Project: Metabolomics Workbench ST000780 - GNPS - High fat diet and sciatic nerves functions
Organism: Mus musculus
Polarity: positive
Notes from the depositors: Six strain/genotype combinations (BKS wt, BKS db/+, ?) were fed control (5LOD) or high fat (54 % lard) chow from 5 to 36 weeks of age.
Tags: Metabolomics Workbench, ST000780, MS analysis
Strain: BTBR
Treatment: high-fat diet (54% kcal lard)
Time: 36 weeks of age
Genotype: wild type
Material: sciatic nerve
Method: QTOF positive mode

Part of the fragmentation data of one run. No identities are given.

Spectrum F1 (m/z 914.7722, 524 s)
strong (>30%): 914.7726
medium (5-30%): 838.7063 854.5922 856.6756
weak (<5%): 59.0632 184.0735 653.6588 658.6401 676.6589 809.7009 811.5516 815.6996 827.5645 844.6793

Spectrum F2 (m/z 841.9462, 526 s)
strong (>30%): 661.6675 823.7192
medium (5-30%): 184.0745 292.3006 293.3041 643.6553 660.6656 679.6766 816.6990 837.6771 838.6812 839.6927
weak (<5%): 782.6274 815.6990 817.7124

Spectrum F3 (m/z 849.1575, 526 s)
strong (>30%): 849.1613
medium (5-30%): 184.0723 663.6169 845.6838
weak (<5%): 185.0750 186.0794 504.3465 562.4236 661.6067 661.6340 662.6094 664.6193 669.6292 678.9812 794.5866 830.6673 830.7135 831.6990 831.7377 844.6693 846.6668 846.6971

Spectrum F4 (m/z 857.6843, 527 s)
strong (>30%): 659.6509 677.6619 839.7125
medium (5-30%): 264.2691 647.6500 658.6467 676.6545 822.7150 840.7164
weak (<5%): 265.2722 292.3011 660.6644 661.6683 695.6721

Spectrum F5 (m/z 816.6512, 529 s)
strong (>30%): 184.0739 675.6251
medium (5-30%): 185.0769 798.6862 814.0669

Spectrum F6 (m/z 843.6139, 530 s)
strong (>30%): 184.0739 825.7233
medium (5-30%): 264.2689 265.2704 645.6591 661.6615 662.6686 663.6714 702.6436
weak (<5%): 266.2766 644.6570 681.6837 823.7186 824.7224

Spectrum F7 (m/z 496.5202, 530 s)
strong (>30%): 408.4175 496.5170
medium (5-30%): 283.1763 479.5066
weak (<5%): 71.0916 133.0821 222.9002 227.1777 422.4259 436.2135 479.3926 479.4702 479.4885 494.8578

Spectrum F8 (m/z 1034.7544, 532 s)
strong (>30%): 822.7180 1034.7570
medium (5-30%): 195.0375 391.2854 392.2890 393.2296 410.2474 642.6514 644.6100 660.6631 840.6649 840.7045 840.7528
weak (<5%): 116.9659 149.0245 261.1458 393.2924 608.5947 609.5854 643.6248 648.5641 839.6799

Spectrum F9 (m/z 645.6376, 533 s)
strong (>30%): 610.5736
medium (5-30%): 341.3049 342.3091 343.3122 344.3151 608.5683 609.5712
weak (<5%): 628.5855

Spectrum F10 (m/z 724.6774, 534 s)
strong (>30%): 100.1138 724.6804
medium (5-30%): 323.2284 664.5247
weak (<5%): 83.0871 324.2311

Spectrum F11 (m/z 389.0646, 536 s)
strong (>30%): 195.0369
medium (5-30%): 116.9692 371.0557 389.0637
weak (<5%): 134.9791

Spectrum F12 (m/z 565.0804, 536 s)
strong (>30%): 371.0552
medium (5-30%): 195.0374 310.9985 329.0075 565.0862
weak (<5%): 116.9685 268.9505 353.0422

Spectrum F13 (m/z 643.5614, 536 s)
strong (>30%): 341.3047 342.3085 608.5662
medium (5-30%): 606.6248 607.5655 609.6057 609.9744 610.1841 610.3759 610.5617 626.5788
weak (<5%): 267.2693 268.2724 609.6326 610.0178

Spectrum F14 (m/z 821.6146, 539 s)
strong (>30%): 195.0359 821.6120
medium (5-30%): 116.9681 196.0393 197.0422
weak (<5%): 184.0725 522.4207 761.4952 763.5966

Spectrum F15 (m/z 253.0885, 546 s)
strong (>30%): 59.0635 116.9685 195.0372
medium (5-30%): 134.9791 253.0896
weak (<5%): 88.9376 114.9525 152.9896

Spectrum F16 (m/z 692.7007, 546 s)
strong (>30%): 692.7003
medium (5-30%): 59.0625 577.5174
weak (<5%): 634.6450 647.4625 675.4982

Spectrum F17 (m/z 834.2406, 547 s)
strong (>30%): 834.2338
medium (5-30%): 184.0720 355.0697 357.0677 692.6465 815.6921
weak (<5%): 185.0792 195.0346 221.0869 281.0520 283.0605 356.0724 415.0336 430.0821 431.0871 575.4970 649.5900 691.6503 693.6428 747.4858 809.6583 831.9786

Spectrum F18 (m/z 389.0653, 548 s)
strong (>30%): 195.0363
medium (5-30%): 116.9682 371.0544 389.0633
weak (<5%): 134.9789

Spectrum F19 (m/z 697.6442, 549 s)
strong (>30%): 397.3304 398.3359 423.3462 424.3531 578.5206
medium (5-30%): 59.0625 577.5206
weak (<5%): 265.2545 410.3386 592.5523 679.6642 695.3682

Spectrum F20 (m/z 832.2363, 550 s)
strong (>30%): 690.6453 691.6484 832.2379
medium (5-30%): 184.0734 281.0540 355.0692 647.5909 689.6423

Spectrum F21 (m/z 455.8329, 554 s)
strong (>30%): 321.2111 455.8310
medium (5-30%): 339.2205 407.3177
weak (<5%): 163.0160 322.2099

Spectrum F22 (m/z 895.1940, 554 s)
strong (>30%): 711.6245 712.6268 835.6160 836.6193 895.1940
medium (5-30%): 146.9818 689.6391 690.6409
weak (<5%): 467.2516 892.8314

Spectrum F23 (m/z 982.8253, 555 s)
strong (>30%): 964.8120 982.8217
medium (5-30%): 546.5237 564.5360 788.6174 872.7109
weak (<5%): 264.2695

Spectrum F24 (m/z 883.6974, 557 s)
strong (>30%): 872.7082
medium (5-30%): 184.0734 711.6231 835.6121 873.7106 883.6953

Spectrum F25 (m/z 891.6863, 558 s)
strong (>30%): 856.7430 891.6844
medium (5-30%): 504.3432 573.4857 574.4901 575.5017 576.5048 590.4503 600.5037 601.5181 602.5193 874.7557
weak (<5%): 577.5138 578.5184 591.4927 592.4988 599.5009 604.5358 689.6406 707.4998 838.7354 872.7078

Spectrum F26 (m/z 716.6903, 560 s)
strong (>30%): 59.0632 716.6906

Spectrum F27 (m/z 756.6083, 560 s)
strong (>30%): 696.5848 756.6051
medium (5-30%): 337.2416 576.5736 738.6237
weak (<5%): 100.1140 264.2678 355.2519 397.2913 416.3094 558.5630 697.4721

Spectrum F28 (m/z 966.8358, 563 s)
strong (>30%): 948.8171 966.8242
medium (5-30%): 264.2685 530.5298 548.5359

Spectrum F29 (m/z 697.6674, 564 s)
strong (>30%): 662.6165
medium (5-30%): 339.2911 340.2941 397.3684 398.3732 426.4032 680.6301
weak (<5%): 425.4018

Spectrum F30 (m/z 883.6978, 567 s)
strong (>30%): 872.7078
medium (5-30%): 184.0738 711.6237 835.6136 873.7106 883.7036

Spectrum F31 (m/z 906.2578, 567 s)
strong (>30%): 906.2549
medium (5-30%): 355.0700 429.0876
weak (<5%): 184.0747 207.0331 221.0851 281.0524 295.1052 341.0206 369.1289 400.9873 415.0394 503.1058 711.6446 847.7056 848.7028 872.7147 889.2266 889.7916 894.6842 894.7264 895.7052

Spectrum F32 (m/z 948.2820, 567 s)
strong (>30%): 948.2869
medium (5-30%): 59.0629 894.6935
weak (<5%): 184.0758 484.3890 572.3181 573.3078 579.2834 590.4435 711.6321 728.0010 835.6294 837.6797 866.6324 872.7445 879.1939 895.7031 911.6714 912.5899 916.6362 917.1533 918.1131

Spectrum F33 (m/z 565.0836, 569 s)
strong (>30%): 371.0546
medium (5-30%): 195.0365 329.0079 565.0841
weak (<5%): 116.9686 268.9504 310.9966

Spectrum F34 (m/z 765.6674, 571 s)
strong (>30%): 765.6762
medium (5-30%): 493.4221 494.4275 520.4478 547.4672 548.4747
weak (<5%): 59.0632 340.3655 465.4050 466.3947 492.4138 519.4373 520.4247 521.4574 522.4578 575.4987 576.5094 578.5092 580.5323 705.5538 730.6162 748.6604

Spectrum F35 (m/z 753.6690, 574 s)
strong (>30%): 753.6656
medium (5-30%): 59.0623 694.5095 710.5067
weak (<5%): 131.0690 133.0869 177.1066 199.1306 221.1387 307.2959 365.2630 389.3009 414.2711 570.5195 573.5505 612.5512 633.4488 710.5548 735.5881 736.6028 744.9490 744.9607

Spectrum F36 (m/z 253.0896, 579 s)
strong (>30%): 59.0634 116.9687 195.0364
medium (5-30%): 134.9789 253.0905
weak (<5%): 114.9533

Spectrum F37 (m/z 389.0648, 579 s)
strong (>30%): 195.0362
medium (5-30%): 116.9681 371.0551 389.0641
weak (<5%): 134.9791

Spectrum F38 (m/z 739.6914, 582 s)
strong (>30%): 739.6848
medium (5-30%): 59.0629 466.3963 551.4991 552.5078 578.5301 606.5540 729.6411
weak (<5%): 180.9926 437.3574 438.3644 439.3630 440.3808 465.3786 465.3874 468.4086 494.4281 606.5753 634.5713 721.7171 722.4487 722.4847

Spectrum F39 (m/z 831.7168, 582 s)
strong (>30%): 831.7131
medium (5-30%): 59.0627 690.6431
weak (<5%): 184.0714 651.6312 669.6503 689.6364 716.6611 796.6627 813.6849 814.6636 814.6976

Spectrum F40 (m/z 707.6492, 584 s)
strong (>30%): 184.0778 339.2992 425.4040 689.6313 689.6696 707.6498
medium (5-30%): 265.2687 648.7737 672.5682 689.6918 689.7130
weak (<5%): 592.5419

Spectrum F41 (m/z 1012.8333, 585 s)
strong (>30%): 1012.8323
medium (5-30%): 313.2747 551.5059 711.5961 739.6276 995.8642
weak (<5%): 409.2963 427.3066 549.4864 559.5724 577.5198 577.5591 594.5734 612.5859 622.6112 710.5934 738.6113 756.6095 817.7338 818.7195 850.8183 995.9090

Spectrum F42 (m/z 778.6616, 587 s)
strong (>30%): 479.4080 481.4235 505.4237 507.4423 743.6176
medium (5-30%): 221.0482 237.0439 473.3276 491.3371 491.4120 493.4244 519.4431 521.4518 533.4579 535.4684 547.4696 561.4863 575.5031 589.5137 603.5347 725.6196 761.6271

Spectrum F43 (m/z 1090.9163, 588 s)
strong (>30%): 1072.9073 1090.9086
medium (5-30%): 628.6005 646.6113
weak (<5%): 427.3032 1086.8850

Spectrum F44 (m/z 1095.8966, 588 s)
strong (>30%): 1095.8950
medium (5-30%): 901.7380 1060.9036 1078.9200
weak (<5%): 184.0745 195.0353 628.5918 632.6118 646.6144 900.7292 1072.9012

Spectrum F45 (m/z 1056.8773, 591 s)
strong (>30%): 1021.8787 1039.8898 1056.8835
medium (5-30%): 603.5862
weak (<5%): 602.5845 621.5966

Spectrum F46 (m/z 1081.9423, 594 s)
strong (>30%): 1046.8896 1064.9005
medium (5-30%): 602.5798 620.5924 887.7239 1063.9119 1081.9396
weak (<5%): 884.8395 1005.8876

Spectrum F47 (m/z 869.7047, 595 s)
strong (>30%): 571.4722 572.4755 573.4862 574.4901 597.4868 598.4902 600.5062 852.7147
medium (5-30%): 261.2207 547.4715 548.4736 569.4551 570.4582 576.5056 595.4695 596.4739 599.5016 601.5200 602.5194 834.7059
weak (<5%): 337.2745 575.5033

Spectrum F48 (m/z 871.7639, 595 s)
strong (>30%): 572.4749 573.4825 574.4895 600.5053 602.5209 854.7268
medium (5-30%): 184.0738 571.4703 575.4969 576.4961 597.4766 598.4909 599.5018 601.5164 603.5264 604.5245 836.7186
weak (<5%): 59.0632 337.2725 549.4786 868.9397

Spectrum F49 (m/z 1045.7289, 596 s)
strong (>30%): 195.0361 851.6924 1045.7338
medium (5-30%): 116.9681 850.6959 1042.4803

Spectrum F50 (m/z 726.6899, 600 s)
strong (>30%): 691.6558
medium (5-30%): 341.3050 425.3984 726.6943

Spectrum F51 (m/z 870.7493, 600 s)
strong (>30%): 573.4825 599.4980 853.7206 870.7452
medium (5-30%): 263.2377 311.2586 337.2746 571.4698 575.0549 575.4980 601.5117 835.7128 867.9597
weak (<5%): 237.2220 245.2271 261.2219 319.2641

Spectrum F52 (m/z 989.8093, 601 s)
strong (>30%): 573.4836 599.4977 989.8091
medium (5-30%): 571.4752 575.4995 601.5094 853.7219 929.6479
weak (<5%): 59.0635 237.2259 245.2228 263.2418 337.2773 517.4686 689.6378 834.5091 835.7130 853.7509 908.5057 926.5368 929.6911 954.6003

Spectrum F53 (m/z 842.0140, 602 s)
strong (>30%): 184.0760 629.9920 842.0220
medium (5-30%): 177.1183 265.2726 629.9544 656.5647 806.7599 823.7004 824.0103 839.0172
weak (<5%): 217.0155

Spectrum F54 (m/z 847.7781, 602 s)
strong (>30%): 547.4651 548.4703 549.4775 550.4808 573.4785 574.4854 575.4922 576.4963 601.5071 602.5112 830.7175
medium (5-30%): 546.4573 551.4914 552.4953 572.4712 577.5060 578.5087 600.5038 603.5220 604.5265 662.6127 812.7068

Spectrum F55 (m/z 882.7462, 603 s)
strong (>30%): 882.7485
medium (5-30%): 585.4820 587.5006 597.4828 599.4995 849.6906 865.7175
weak (<5%): 197.0821 198.0811 261.2243 337.2713 561.4849 569.4584 573.4890 575.4965 583.4683 589.5021 595.4730 601.5149 611.5012 847.7048 864.8123

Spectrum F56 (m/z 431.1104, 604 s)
strong (>30%): 195.0366 237.0838
medium (5-30%): 116.9686 431.1142
weak (<5%): 134.9791

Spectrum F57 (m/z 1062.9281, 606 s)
strong (>30%): 1044.9105 1062.9199
medium (5-30%): 264.2685 618.6149
weak (<5%): 600.6059 616.5995

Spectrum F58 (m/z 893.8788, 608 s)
strong (>30%): 521.4548 523.4719 547.4687 549.4838 575.5012 828.6564 858.7063
medium (5-30%): 88.0764 265.2559 576.3745 577.5168 578.5165 603.5151 603.5391 620.5292 825.6965 846.6594 858.8396 875.8612 876.7076 876.7620 876.7964

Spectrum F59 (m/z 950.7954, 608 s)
strong (>30%): 950.7961
medium (5-30%): 493.3874 509.3827 603.5306
weak (<5%): 265.2526 339.2898 381.2986 449.3639 463.3761 464.3881 465.3947 491.3704 495.4045 601.5184 605.5348 619.5270 679.5745 748.6437 763.6649 773.6296 774.6581 792.6636

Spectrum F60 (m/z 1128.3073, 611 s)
strong (>30%): 1128.3105
medium (5-30%): 355.0689 429.0890
weak (<5%): 147.0642 207.0330 221.0851 281.0524 295.1034 341.0199 369.1240 400.9971 415.0406 489.0555 503.1079 563.0687 577.1196 1072.8790 1072.9210 1109.9137 1109.9657 1111.2888 1124.7802

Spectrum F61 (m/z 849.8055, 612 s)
strong (>30%): 549.4788 550.4845 551.4926 552.4957 574.4896 575.4938 576.5003 577.5076 578.5106
medium (5-30%): 547.4697 548.4743 573.4865 602.5218 603.5242 604.5276 832.7344
weak (<5%): 814.7219 847.0420

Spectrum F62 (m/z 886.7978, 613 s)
strong (>30%): 184.0740 587.4986 588.5058 589.5079 600.5046 601.5097 869.7457
medium (5-30%): 581.8341 585.4858 586.4894 590.5187 591.5242 599.4998 602.5209 603.5213
weak (<5%): 263.2365 598.4910 613.8917 615.5266 851.7403

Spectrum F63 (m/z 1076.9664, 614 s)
strong (>30%): 1058.9266
medium (5-30%): 195.0366 264.2689 614.6194 630.6165 632.6315
